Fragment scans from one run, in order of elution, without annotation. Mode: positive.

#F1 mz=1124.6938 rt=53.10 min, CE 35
MAJOR at m/z 1065.651; 1066.639; 1106.654.
MINOR at m/z 994.543; 995.611; 1038.657; 1067.603; 1096.652; 1105.724.

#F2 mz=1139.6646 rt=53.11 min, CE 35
MAJOR at m/z 1081.607; 1121.623.
MINOR at m/z 1010.611; 1053.507; 1082.578; 1122.644.

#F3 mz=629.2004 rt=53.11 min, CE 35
MAJOR at m/z 415.196; 489.573; 536.283; 569.291; 597.214; 610.395; 611.266.
MINOR at m/z 382.107; 468.978; 504.325; 527.152; 538.342; 542.514; 543.179; 556.967; 571.512; 591.680; 598.056.

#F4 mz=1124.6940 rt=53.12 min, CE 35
MAJOR at m/z 1065.816; 1066.696; 1106.673.
MINOR at m/z 994.594; 995.683; 1038.742; 1067.726; 1096.739; 1105.646; 1107.801.

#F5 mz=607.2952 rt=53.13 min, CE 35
MAJOR at m/z 547.270; 548.298.
MINOR at m/z 395.256; 575.266.

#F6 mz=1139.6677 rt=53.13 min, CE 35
MAJOR at m/z 1081.557; 1121.563.
MINOR at m/z 1010.623; 1082.596; 1122.730.

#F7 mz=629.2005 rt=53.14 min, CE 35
MAJOR at m/z 371.009; 415.140; 489.487; 569.341; 597.294; 598.455; 610.601; 611.549.
MINOR at m/z 416.273; 437.509; 474.920; 536.341; 542.439; 556.794; 582.455; 592.077; 593.626; 600.308.

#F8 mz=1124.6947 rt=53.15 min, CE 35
MAJOR at m/z 1065.664; 1066.632.
MINOR at m/z 995.591; 1038.678; 1067.762; 1096.670; 1105.867; 1106.701.

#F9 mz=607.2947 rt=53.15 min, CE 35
MAJOR at m/z 547.316; 548.309.
MINOR at m/z 395.221; 575.233.

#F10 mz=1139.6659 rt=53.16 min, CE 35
MAJOR at m/z 1081.593; 1121.607.
MINOR at m/z 1010.676; 1053.466; 1082.682; 1111.540; 1122.616.

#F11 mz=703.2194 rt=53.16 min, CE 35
MAJOR at m/z 342.067; 355.070; 356.112; 370.979; 372.058; 428.968; 430.038; 444.846; 445.893; 666.580; 667.634; 684.444; 685.306.
MINOR at m/z 207.157; 223.018; 281.045; 296.929; 656.468.

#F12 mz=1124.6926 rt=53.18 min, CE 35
MAJOR at m/z 1065.759; 1066.661.
MINOR at m/z 995.712; 1038.611; 1067.658; 1096.550; 1105.944; 1106.673.

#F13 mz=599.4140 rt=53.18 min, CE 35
MAJOR at m/z 507.331; 581.380.
MINOR at m/z 197.118; 207.175; 209.135; 221.245; 233.194; 247.165; 281.292; 299.284; 364.292; 377.354; 391.234; 415.314; 441.287; 489.420; 493.358; 563.446.

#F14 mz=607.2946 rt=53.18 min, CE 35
MAJOR at m/z 547.320; 548.392.
MINOR at m/z 395.197; 575.248.

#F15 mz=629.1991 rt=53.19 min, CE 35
MAJOR at m/z 569.322; 593.408; 597.234; 610.509; 611.351.
MINOR at m/z 309.304; 331.390; 340.145; 415.235; 416.351; 476.175; 489.675; 527.124; 536.435; 582.498; 591.468; 592.501; 613.287.

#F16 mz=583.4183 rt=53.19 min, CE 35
MAJOR at m/z 491.390.
MINOR at m/z 209.078; 221.276; 287.016; 364.392; 375.352; 377.223; 385.330; 399.400; 425.393; 477.429; 547.337; 564.866; 565.508.

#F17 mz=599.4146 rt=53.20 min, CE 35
MAJOR at m/z 507.433; 581.407.
MINOR at m/z 203.126; 207.222; 209.262; 221.171; 233.248; 237.278; 281.179; 299.247; 373.185; 377.324; 391.299; 415.380; 441.340; 489.508; 493.300; 563.411.

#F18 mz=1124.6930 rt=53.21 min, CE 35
MAJOR at m/z 1065.610; 1066.611.
MINOR at m/z 994.584; 995.559; 1038.598; 1067.677; 1096.708; 1105.593; 1106.635.

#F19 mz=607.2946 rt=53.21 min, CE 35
MAJOR at m/z 547.272; 548.349.
MINOR at m/z 395.167; 575.279.

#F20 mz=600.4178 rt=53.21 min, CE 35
MAJOR at m/z 507.328; 508.262; 581.363.
MINOR at m/z 207.242; 209.135; 221.088; 237.047; 281.129; 287.276; 364.316; 377.249; 391.287; 415.333; 441.297; 489.349; 563.394; 564.434; 582.496.

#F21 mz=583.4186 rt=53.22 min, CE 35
MAJOR at m/z 491.341.
MINOR at m/z 209.216; 221.038; 375.297; 377.281; 385.274; 399.368; 425.377; 477.310; 547.341; 565.427.

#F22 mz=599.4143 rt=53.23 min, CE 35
MAJOR at m/z 507.302.
MINOR at m/z 207.215; 209.190; 221.091; 233.218; 237.225; 281.236; 299.332; 364.322; 373.409; 377.360; 401.366; 415.354; 441.365; 489.437; 493.395; 563.524; 581.376.

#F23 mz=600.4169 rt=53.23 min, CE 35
MAJOR at m/z 507.357; 508.316; 581.345.
MINOR at m/z 209.190; 221.179; 233.258; 281.150; 299.284; 359.268; 364.271; 373.398; 377.350; 391.328; 441.292; 489.319; 493.297; 563.400; 582.523.

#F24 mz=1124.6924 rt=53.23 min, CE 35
MAJOR at m/z 1065.846; 1066.700.
MINOR at m/z 994.503; 995.590; 1038.658; 1067.765; 1096.590; 1105.852; 1106.694.

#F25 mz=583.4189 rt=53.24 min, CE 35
MAJOR at m/z 491.354.
MINOR at m/z 209.130; 221.074; 364.309; 377.311; 385.418; 399.346; 425.411; 477.426; 547.277; 565.388.

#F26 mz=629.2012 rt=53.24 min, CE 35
MAJOR at m/z 415.332; 489.676; 537.514; 582.542; 583.568; 591.501; 597.348; 610.502; 611.322.
MINOR at m/z 299.832; 466.926; 501.367; 517.327; 528.365; 542.855; 543.472; 593.675; 596.669.

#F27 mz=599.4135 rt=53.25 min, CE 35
MAJOR at m/z 507.334.
MINOR at m/z 209.196; 221.149; 233.293; 261.285; 281.306; 299.180; 364.300; 377.197; 391.267; 415.269; 441.382; 489.338; 493.378; 525.384; 563.414; 581.374.

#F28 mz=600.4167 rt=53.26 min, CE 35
MAJOR at m/z 507.307; 508.400; 581.417.
MINOR at m/z 221.081; 233.229; 237.182; 281.228; 299.238; 359.118; 365.371; 377.215; 391.331; 415.324; 441.328; 489.301; 563.405; 564.486; 582.473.

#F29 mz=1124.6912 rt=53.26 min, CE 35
MAJOR at m/z 1065.630; 1066.640; 1106.642.
MINOR at m/z 994.784; 995.686; 1038.691; 1067.676; 1105.644.

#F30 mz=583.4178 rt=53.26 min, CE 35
MAJOR at m/z 491.339.
MINOR at m/z 209.215; 221.103; 283.198; 364.287; 375.333; 377.405; 385.426; 399.335; 403.421; 425.446; 477.366; 509.289; 547.398; 565.449.

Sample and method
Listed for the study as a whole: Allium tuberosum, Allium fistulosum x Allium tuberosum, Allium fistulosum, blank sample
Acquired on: LTQ-FT (Thermo Fisher Scientific)
Run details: cultivar: Nissatonegi; tissue: leaf; organism: Allium fistulosum
Data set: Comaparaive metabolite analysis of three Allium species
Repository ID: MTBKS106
